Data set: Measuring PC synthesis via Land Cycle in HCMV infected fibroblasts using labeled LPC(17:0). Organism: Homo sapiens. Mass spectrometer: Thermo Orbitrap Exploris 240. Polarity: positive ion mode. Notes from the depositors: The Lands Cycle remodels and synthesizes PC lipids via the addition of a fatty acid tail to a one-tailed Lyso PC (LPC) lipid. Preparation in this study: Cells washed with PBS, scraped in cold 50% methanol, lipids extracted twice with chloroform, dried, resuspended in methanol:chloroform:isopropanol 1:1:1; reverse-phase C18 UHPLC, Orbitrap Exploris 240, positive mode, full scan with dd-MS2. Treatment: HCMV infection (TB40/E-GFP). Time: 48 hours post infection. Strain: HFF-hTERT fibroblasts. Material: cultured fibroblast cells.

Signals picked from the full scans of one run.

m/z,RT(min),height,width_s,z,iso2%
875.7084,11.41,3.9e5,6,1,20
940.8323,11.41,1.6e5,7,1,-
912.8004,11.41,9.8e4,6,1,-
891.6822,11.41,9.7e4,5,1,-
725.3655,11.42,6.9e4,35,-,-
862.7843,11.45,7.2e4,8,1,-
825.6931,11.46,2.6e5,7,1,-
891.8191,11.46,1.0e5,8,-,-
782.7222,11.48,6.9e5,6,1,18
904.8313,11.48,5.7e5,9,1,22
866.8157,11.48,3.7e5,5,1,17
787.6776,11.48,1.7e5,5,1,-
968.7686,11.48,9.1e4,4,-,-
441.2977,11.48,7.7e4,106,-,-
521.3666,11.48,7.4e4,44,-,-
910.7845,11.48,7.1e4,7,-,-
610.4099,11.48,7.0e4,118,-,-
969.7110,11.48,7.0e4,5,1,-
938.8153,11.49,6.3e5,6,1,-
917.6979,11.49,5.5e5,8,1,16
923.7794,11.49,3.3e5,6,1,19
952.8315,11.49,2.4e5,10,1,-
399.3662,11.50,7.7e4,44,-,-
688.6021,11.52,6.8e5,4,1,17
772.6957,11.52,6.3e5,4,1,18
693.5575,11.52,5.1e5,4,1,18
758.6802,11.52,1.1e5,4,1,-
730.6492,11.52,9.3e4,4,-,-
709.5313,11.52,8.9e4,4,1,-
573.4917,11.52,5.4e4,10,-,-
924.8361,11.53,1.3e5,8,1,-
497.3815,11.53,8.9e4,95,-,-
833.7414,11.53,8.0e4,16,-,-
1025.9572,11.53,7.6e4,7,1,-
546.3594,11.53,7.0e4,46,-,-
1498.4096,11.55,2.3e5,3,1,-
916.8314,11.55,1.6e5,9,1,-
888.8005,11.55,6.3e4,12,-,-
867.6823,11.55,5.9e4,12,-,-
892.8314,11.56,4.6e5,7,1,21
850.7846,11.56,7.4e4,9,1,-
381.2975,11.56,6.1e4,35,-,-
808.7379,11.57,7.1e5,7,1,-
930.8470,11.57,4.0e5,11,1,-
851.7084,11.57,2.2e5,9,1,22
813.6939,11.57,1.9e5,7,1,21
920.7686,11.57,1.5e5,9,1,-
631.5422,11.57,6.4e4,7,-,-
882.7527,11.59,8.4e4,5,1,-
1004.8628,11.59,8.2e4,7,1,-
889.8041,11.59,5.5e4,12,-,-
306.2766,11.60,1.2e5,75,-,-
724.5268,11.60,9.9e4,8,-,-
685.5315,11.60,5.3e4,3,-,-
722.6804,11.61,5.0e5,5,1,17
664.6024,11.61,2.9e5,6,1,-
638.5868,11.61,1.8e5,4,1,-
659.5161,11.61,9.3e4,4,-,-
708.6648,11.61,7.2e4,4,1,-
669.5577,11.63,3.1e5,5,1,-
748.6957,11.63,2.6e5,7,1,14
970.7845,11.63,9.3e4,6,1,-
858.7529,11.63,9.1e4,16,1,-
1054.8782,11.63,5.4e4,4,1,-
848.8051,11.64,9.8e4,4,1,-
1132.8630,11.64,6.4e4,9,1,-
894.8476,11.67,1.2e5,7,-,-
502.2927,11.67,5.6e4,8,-,-
760.5844,11.68,6.7e5,3,1,-
788.6158,11.68,6.1e5,3,1,-
786.6001,11.68,4.0e5,3,1,-
746.5691,11.68,3.7e5,4,1,-
779.6313,11.68,3.6e5,3,-,-
839.7085,11.68,2.0e5,9,1,-
838.7847,11.68,1.6e5,5,-,-
908.7684,11.68,1.6e5,7,1,-
484.2750,11.68,5.8e4,83,-,-
617.4661,11.68,5.7e4,33,-,-
741.6793,11.68,5.3e4,11,-,-
914.8155,11.70,5.5e5,5,1,-
919.8502,11.70,3.9e5,7,-,-
801.6933,11.70,3.6e5,5,1,-
893.6979,11.70,3.6e5,7,1,22
866.8160,11.70,2.3e5,6,1,-
928.8310,11.70,2.2e5,5,1,-
839.7869,11.70,1.6e5,6,-,-
992.8628,11.70,1.1e5,6,-,-
876.8001,11.70,8.8e4,13,-,-
750.5426,11.70,7.0e4,10,1,-
490.3890,11.70,6.4e4,49,-,-
493.2584,11.70,6.0e4,25,-,-
817.6669,11.70,6.0e4,4,-,-
852.7999,11.70,5.8e4,4,-,-
599.5032,11.70,5.4e4,10,-,-
946.7851,11.71,1.1e5,9,1,-
559.4933,11.71,7.4e4,9,-,-
945.7119,11.71,5.5e4,6,-,-
962.7018,11.71,5.3e4,5,-,-
698.6801,11.72,2.1e5,5,1,-
900.8356,11.72,1.2e5,5,1,-
614.5866,11.72,9.1e4,3,-,-
516.3318,11.72,8.8e4,52,-,-
635.5158,11.72,7.8e4,3,-,-
512.2640,11.72,6.0e4,13,-,-
587.4556,11.72,5.3e4,35,-,-
741.6285,11.74,6.4e5,4,1,15
796.6956,11.74,2.9e5,5,1,-
770.6796,11.74,2.9e5,6,1,-
697.5912,11.74,2.2e5,4,1,-
1412.2058,11.74,2.0e5,3,-,-
728.6332,11.74,1.9e5,4,-,-
787.5604,11.74,1.5e5,4,1,-
1316.1270,11.74,1.3e5,3,1,-
625.2363,11.74,9.5e4,26,-,-
470.3686,11.74,7.5e4,45,-,-
916.8313,11.74,7.0e4,7,-,-
804.5503,11.74,6.4e4,3,-,-
1049.8349,11.74,5.8e4,9,-,-
884.7686,11.75,1.5e5,12,1,-
1109.8506,11.75,7.4e4,3,-,-
718.5304,11.75,6.9e4,33,-,-
770.6435,11.75,6.3e4,5,-,-
969.6929,11.75,5.3e4,9,-,-
864.8002,11.77,2.4e5,7,1,-
934.7840,11.77,9.5e4,10,-,-
827.7850,11.77,6.8e4,7,-,-
919.7133,11.78,4.9e5,7,1,28
892.8313,11.78,4.4e5,5,1,-
925.7947,11.78,3.0e5,9,1,25
843.6821,11.78,1.5e5,6,1,-
972.8002,11.78,7.5e4,15,-,-
405.2101,11.78,6.3e4,41,-,-
860.7686,11.79,5.8e5,11,1,-
940.8315,11.79,5.8e5,9,1,-
1573.4288,11.79,2.3e5,4,1,82
865.7238,11.79,1.4e5,9,1,-
964.7370,11.79,1.4e5,10,1,-
569.3664,11.79,8.9e4,26,-,-
912.7991,11.79,7.8e4,7,-,-
371.3155,11.79,7.8e4,55,-,-
396.3319,11.79,7.8e4,55,-,-
428.1759,11.79,5.7e4,25,-,-
926.8516,11.81,3.6e5,7,1,29
1572.4279,11.81,1.2e5,3,-,-
1027.9727,11.81,1.2e5,9,-,-
971.7278,11.81,8.4e4,8,-,-
720.4100,11.81,6.5e4,50,-,-
1048.8321,11.81,6.1e4,16,-,-
685.4346,11.81,5.8e4,8,-,-
1268.1269,11.82,4.0e5,4,1,52
661.5315,11.82,3.4e5,5,1,-
710.6802,11.82,2.9e5,5,1,-
1263.1714,11.82,2.5e5,3,-,-
682.6491,11.82,1.7e5,6,1,-
1028.9759,11.82,1.4e5,7,-,-
667.6129,11.82,8.6e4,3,-,-
601.4859,11.82,7.3e4,20,-,-
503.4135,11.82,5.2e4,7,-,-
1318.1438,11.83,1.3e5,3,1,46
948.8344,11.83,8.2e4,5,-,-
732.6646,11.85,2.5e5,5,1,-
760.6958,11.86,2.9e5,4,1,-
711.5470,11.86,1.8e5,5,1,-
851.7781,11.87,2.1e5,7,-,-
938.8972,11.87,6.9e4,7,-,-
626.2328,11.87,5.2e4,8,-,-
1006.8784,11.89,4.9e5,6,1,-
890.8156,11.89,4.2e5,8,1,-
869.6981,11.89,2.7e5,7,1,-
927.7396,11.89,2.6e5,5,1,-
992.8626,11.89,1.2e5,4,1,-
964.8313,11.89,7.4e4,6,1,-
937.8933,11.89,5.9e4,5,-,-
853.8014,11.90,1.6e5,6,1,-
866.8159,11.90,6.6e4,4,-,-
1056.8939,11.90,6.5e4,10,-,-
944.7176,11.90,5.5e4,3,-,-
815.7091,11.92,3.3e5,5,1,-
880.8321,11.92,2.1e5,5,1,-
852.7999,11.92,1.6e5,5,-,-
786.7113,11.93,5.3e5,5,1,23
737.5627,11.93,5.1e5,5,1,18
697.5889,11.93,4.7e5,5,1,16
758.6800,11.93,4.6e5,5,1,-
776.7274,11.93,3.9e5,4,1,20
692.6337,11.93,3.7e5,5,1,-
743.6443,11.93,2.9e5,4,1,-
798.7114,11.93,1.9e5,4,-,-
772.6958,11.93,1.5e5,5,1,-
451.3611,11.93,9.5e4,13,-,-
575.5030,11.93,8.8e4,15,-,-
766.5797,11.93,6.9e4,27,-,-
681.4829,11.93,6.3e4,10,-,-
302.3053,11.93,5.2e4,57,-,-
762.7115,11.94,2.3e5,5,1,-
748.6958,11.94,1.2e5,6,-,-
429.2401,11.94,7.4e4,46,-,-
680.6336,11.94,6.7e4,3,-,-
699.6068,11.94,6.4e4,3,-,-
660.3527,11.94,6.1e4,30,-,-
